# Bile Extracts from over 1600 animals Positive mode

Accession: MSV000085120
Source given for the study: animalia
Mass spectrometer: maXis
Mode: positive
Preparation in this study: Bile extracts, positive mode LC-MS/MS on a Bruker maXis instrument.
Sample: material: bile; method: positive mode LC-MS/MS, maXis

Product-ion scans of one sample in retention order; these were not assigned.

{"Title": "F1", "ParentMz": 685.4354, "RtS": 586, "peakList": {"685.4355": 100}}

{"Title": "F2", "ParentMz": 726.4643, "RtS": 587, "peakList": {"685.4349": 100, "686.4379": 45, "687.4437": 10}}

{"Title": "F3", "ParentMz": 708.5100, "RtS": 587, "peakList": {"184.8906": 4, "439.2083": 19, "440.0427": 5, "440.2052": 6, "495.1149": 6, "495.1562": 5, "495.1898": 12, "495.2639": 100, "496.2660": 39, "497.2765": 12, "502.0211": 4, "551.2253": 8, "551.3302": 85, "552.2491": 7, "552.2859": 12, "552.3381": 44, "571.4606": 4, "607.2932": 16, "607.3914": 73, "608.2819": 5, "608.3940": 46, "609.3962": 9, "639.4340": 10, "639.4927": 28, "640.4178": 6, "640.5005": 9, "641.4515": 4, "663.3566": 5, "663.4575": 54, "664.3297": 5, "664.4612": 19, "665.4365": 6, "691.7803": 4, "705.5681": 5}}

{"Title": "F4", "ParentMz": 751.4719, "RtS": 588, "peakList": {"158.9630": 3, "495.2578": 3, "607.3922": 2, "608.4107": 4, "615.2656": 2, "615.3848": 9, "615.4952": 100, "616.5052": 48, "617.5015": 15, "685.4364": 29, "686.3365": 4, "686.4149": 3, "686.4545": 7, "749.5978": 3}}

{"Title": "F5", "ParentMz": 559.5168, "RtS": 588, "peakList": {"557.4465": 7, "559.5152": 100}}

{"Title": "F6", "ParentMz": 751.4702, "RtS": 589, "peakList": {"158.9621": 8, "384.1849": 2, "551.3618": 3, "607.3869": 2, "614.4801": 4, "615.3188": 2, "615.4963": 100, "616.3398": 3, "616.3807": 5, "616.4948": 35, "617.5022": 9, "663.4729": 2, "685.4323": 22, "686.4302": 6, "709.3895": 2}}

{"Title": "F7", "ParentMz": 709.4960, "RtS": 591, "peakList": {"111.0353": 2, "147.1228": 3, "267.1566": 2, "325.2078": 3, "360.3016": 2, "495.1553": 4, "495.2662": 16, "496.2209": 3, "496.2776": 3, "497.2895": 2, "551.3243": 14, "552.3135": 4, "553.3287": 4, "607.3897": 10, "608.4031": 5, "609.3921": 3, "639.4343": 3, "639.4813": 3, "640.4754": 3, "641.2971": 3, "641.5087": 100, "642.5096": 39, "643.5211": 10, "644.5204": 5, "663.4027": 4, "663.4548": 5, "707.1032": 3, "707.1735": 4, "707.4946": 2}}

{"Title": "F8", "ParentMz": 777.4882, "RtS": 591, "peakList": {"158.9697": 7, "160.0480": 4, "184.0732": 5, "185.0699": 4, "208.1280": 4, "325.1983": 5, "355.0628": 5, "439.8781": 4, "639.4866": 7, "641.3672": 4, "641.5103": 100, "642.3998": 7, "642.5163": 39, "643.5070": 11, "775.5608": 4}}

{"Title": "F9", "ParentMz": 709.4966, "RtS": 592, "peakList": {"162.0473": 4, "327.0856": 4, "327.2336": 5, "335.2626": 4, "495.2541": 8, "496.2633": 4, "496.8802": 5, "498.1953": 5, "551.2938": 8, "551.3253": 11, "552.3379": 6, "553.3351": 5, "607.3926": 19, "639.4800": 6, "641.3729": 4, "641.5067": 100, "642.3810": 6, "642.4462": 9, "642.5088": 32, "643.4370": 5, "643.5211": 9, "644.5189": 8, "663.4711": 6, "706.5150": 4, "707.1419": 5, "707.5587": 4}}

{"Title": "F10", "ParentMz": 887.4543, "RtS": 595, "peakList": {"135.0119": 3, "158.9381": 5, "158.9657": 44, "159.9668": 3, "162.0511": 3, "176.9741": 4, "184.0797": 3, "226.9523": 100, "227.9462": 4, "228.9626": 6, "294.9397": 12, "299.0842": 4, "367.2117": 4, "615.4787": 4, "616.4576": 4, "824.6465": 4}}

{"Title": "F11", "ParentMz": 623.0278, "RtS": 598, "peakList": {"158.9641": 17, "168.0034": 10, "187.0665": 13, "211.0960": 12, "216.9265": 22, "226.9519": 17, "254.2080": 11, "264.2673": 12, "271.1991": 10, "282.2666": 13, "317.2247": 13, "373.9590": 15, "416.9774": 12, "456.9724": 10, "475.9751": 28, "477.9709": 45, "540.0047": 45, "558.0115": 23, "620.4641": 21, "620.5302": 13, "621.5068": 12, "623.0237": 100}}

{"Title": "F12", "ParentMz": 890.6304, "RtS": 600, "peakList": {"107.9707": 2, "109.1080": 2, "158.9674": 8, "226.8971": 2, "226.9509": 19, "239.1003": 3, "523.0360": 3, "603.4286": 3, "822.6475": 100, "823.3618": 2, "823.4888": 2, "823.6415": 44, "824.5157": 3, "824.6078": 9, "824.6591": 18, "825.6683": 4, "844.6307": 3, "845.5378": 4, "845.6365": 3, "886.6874": 4, "886.7556": 5, "887.7607": 4}}
